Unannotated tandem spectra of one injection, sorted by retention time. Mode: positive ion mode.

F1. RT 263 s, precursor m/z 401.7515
103.0732:483 131.1063:495 133.0800:366 147.1023:999 173.1206:450 179.1439:350 185.0963:346 187.1142:583 224.1375:412 277.1857:387 278.0996:420 343.1884:346 355.1118:375 397.8731:454

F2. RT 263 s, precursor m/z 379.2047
89.0456:420 100.0445:424 175.1362:420 275.8545:879 284.1424:364 306.8384:724 307.1415:364 339.1070:506 359.2017:390 360.1905:360 360.8869:364 362.2763:489 377.1687:360 377.2380:999

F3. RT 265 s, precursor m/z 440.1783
145.0426:423 157.0879:533 177.1233:449 203.1786:495 235.1674:529 248.9470:428 319.1700:453 323.1481:432 355.2222:474 367.0116:830 369.8101:466 431.1783:931 432.1957:588 440.1838:999

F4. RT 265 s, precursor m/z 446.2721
103.0727:999 117.0892:206 117.1135:240 133.0845:323 148.1009:240 177.1120:421 178.1188:215 189.0339:270 209.1225:219 231.1386:225 327.8286:217 333.2060:264 338.9626:257 412.8293:270

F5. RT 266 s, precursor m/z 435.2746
89.0559:163 103.0759:253 117.0546:131 133.0886:113 207.0989:119 283.2152:113 342.8123:146 376.8997:117 381.9438:130 386.9510:131 419.2510:115 433.2196:192 433.2494:304 435.2751:999

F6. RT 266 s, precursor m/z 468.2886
103.0744:999 124.0433:197 131.1059:203 147.1010:243 147.1244:233 161.1194:350 177.1104:206 225.1064:292 260.1543:201 265.1741:225 309.1147:197 348.2185:203 450.8642:218 452.2193:235

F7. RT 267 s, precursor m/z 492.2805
89.0562:737 147.1043:974 161.1151:647 186.1047:549 202.1068:639 224.1352:471 227.1332:479 244.1017:610 275.1676:540 403.2277:553 489.2866:999 489.8006:659 490.2529:561 490.3166:630

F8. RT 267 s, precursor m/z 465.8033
89.0581:391 103.0742:848 117.0900:291 147.0987:999 161.1151:571 165.1130:299 191.1340:283 202.1143:329 247.0802:227 316.8333:237 428.2356:242 437.2123:244 446.8600:270 463.2666:432

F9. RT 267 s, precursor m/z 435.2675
103.0677:497 131.1066:487 164.0689:571 177.1085:891 193.0798:408 229.0973:521 255.8720:413 267.1708:408 290.9079:679 349.9171:689 359.2190:428 411.2771:517 433.2380:999 433.2948:482

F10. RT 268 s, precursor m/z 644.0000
215.1234:82 220.1646:69 251.0874:76 326.1923:96 329.1315:116 374.2043:78 460.1055:94 496.2705:97 509.3144:88 527.2930:96 575.0913:81 611.6773:107 641.4126:79 644.0096:999

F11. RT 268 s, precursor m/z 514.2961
103.0734:157 117.0917:166 125.0935:51 133.0844:74 147.0992:87 173.0978:79 177.1101:80 221.1428:50 225.1301:51 360.1822:52 511.2892:56 511.8248:319 512.3195:57 514.3021:999

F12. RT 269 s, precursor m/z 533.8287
89.0595:492 103.0738:590 117.0909:297 129.0913:178 133.0839:486 147.1022:391 151.0461:185 161.1154:197 191.1314:187 235.1461:201 275.1657:211 297.6818:188 367.2341:205 533.8332:999

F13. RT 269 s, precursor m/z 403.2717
226.2148:385 227.2207:77 270.2411:999 271.2461:144 284.2180:95

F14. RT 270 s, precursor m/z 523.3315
103.0746:468 117.0891:999 133.0849:557 161.1154:442 217.1230:334 253.1796:501 310.1942:434 367.2225:412 507.4951:793 507.9948:359 511.7902:370 521.3114:604 521.3470:774 521.8091:523

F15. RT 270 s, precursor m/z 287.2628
226.2155:999 227.2173:142 270.2431:149

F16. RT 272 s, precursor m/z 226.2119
81.0765:503 90.9625:774 98.0105:556 131.0000:609 147.0706:999 159.0880:543 173.1323:318 189.9694:701 200.9472:602

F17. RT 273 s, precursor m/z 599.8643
89.0542:324 103.0786:999 117.0913:636 133.0817:777 147.1008:624 165.0644:345 168.1093:351 175.1335:387 177.1128:729 185.1287:321 221.1345:579 396.9701:300 583.5014:363 599.8708:429

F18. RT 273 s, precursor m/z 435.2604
84.0803:262 103.0752:316 123.1215:243 127.1090:202 167.0688:256 177.1123:376 251.0823:337 257.1420:195 349.0548:191 355.8754:235 405.4521:189 411.2664:189 417.2634:241 433.2542:999

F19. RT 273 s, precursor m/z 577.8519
103.0745:876 117.0905:999 133.0847:258 147.0990:429 173.1012:234 189.1423:234 249.1665:305 345.1628:272 396.2110:246 411.2402:241 460.2504:268 561.1831:279 575.3088:296 575.3870:232

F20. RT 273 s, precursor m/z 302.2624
112.0772:41 184.1772:86 219.0312:48 226.2139:240 236.2381:85 246.2208:108 249.2266:62 264.2343:94 266.2486:999 267.2537:208 284.2208:44 284.2570:326 302.2653:138

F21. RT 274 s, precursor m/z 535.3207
263.1307:281 277.1357:337 309.1736:272 370.8686:266 377.2311:488 423.9433:349 434.8379:337 441.1623:352 452.3626:263 468.9766:361 472.4838:452 492.6740:281 533.2683:712 533.3195:999

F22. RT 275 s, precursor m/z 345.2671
226.2157:999 227.2174:101

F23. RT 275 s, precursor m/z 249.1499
98.0601:458 110.0940:493 115.0747:761 115.9557:345 190.0811:363 190.1003:303 194.9054:535 214.9893:386 229.0743:446 229.9902:999 232.0278:363 232.9341:493 237.9495:654 247.1507:553

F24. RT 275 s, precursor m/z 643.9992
89.0577:795 103.0765:558 117.0933:590 133.0839:999 147.1035:404 161.1159:460 165.0842:469 199.1211:534 265.1767:428 367.2506:469 384.1219:386 519.3474:506 549.7714:474 554.3856:604

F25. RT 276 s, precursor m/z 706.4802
103.0757:999 103.0892:687 111.1189:520 145.0640:526 161.1224:514 251.0976:578 279.1355:659 359.0163:808 367.0251:566 400.1297:509 473.2482:895 478.7765:560 504.2632:520 704.9119:884

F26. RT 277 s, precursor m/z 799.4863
131.0676:842 163.0961:956 201.1276:695 283.1821:956 310.2046:730 325.0848:686 341.1492:851 365.2793:938 442.5218:808 453.9872:782 502.2333:730 679.6528:999 774.2435:730 797.2558:816

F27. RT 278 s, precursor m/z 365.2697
126.0516:375 240.2318:532 241.2365:137 262.2117:530 263.2184:70 307.2712:999 308.2753:147 321.2863:55 362.7693:59

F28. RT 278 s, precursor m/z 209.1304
144.1064:386 173.1539:235 191.1228:317 192.8690:122 193.1202:333 200.1285:999

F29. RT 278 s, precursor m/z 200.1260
93.0686:598 176.9767:598 191.1192:179 193.0843:154 194.9898:999

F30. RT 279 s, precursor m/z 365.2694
153.0656:136 179.0624:136 240.2309:496 241.2341:198 246.9970:151 247.8037:142 249.0646:211 253.1644:130 262.2127:823 263.2134:217 291.8706:132 297.1739:160 307.2740:999 323.1343:133

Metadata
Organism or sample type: Homo sapiens
Acquired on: maXis
Sample: clinical group: healthy; material: facial skin swab; method: C18 reverse phase, ESI positive, maXis; extract: ethanol-water 1:1
Dataset: Shiseido skin samples
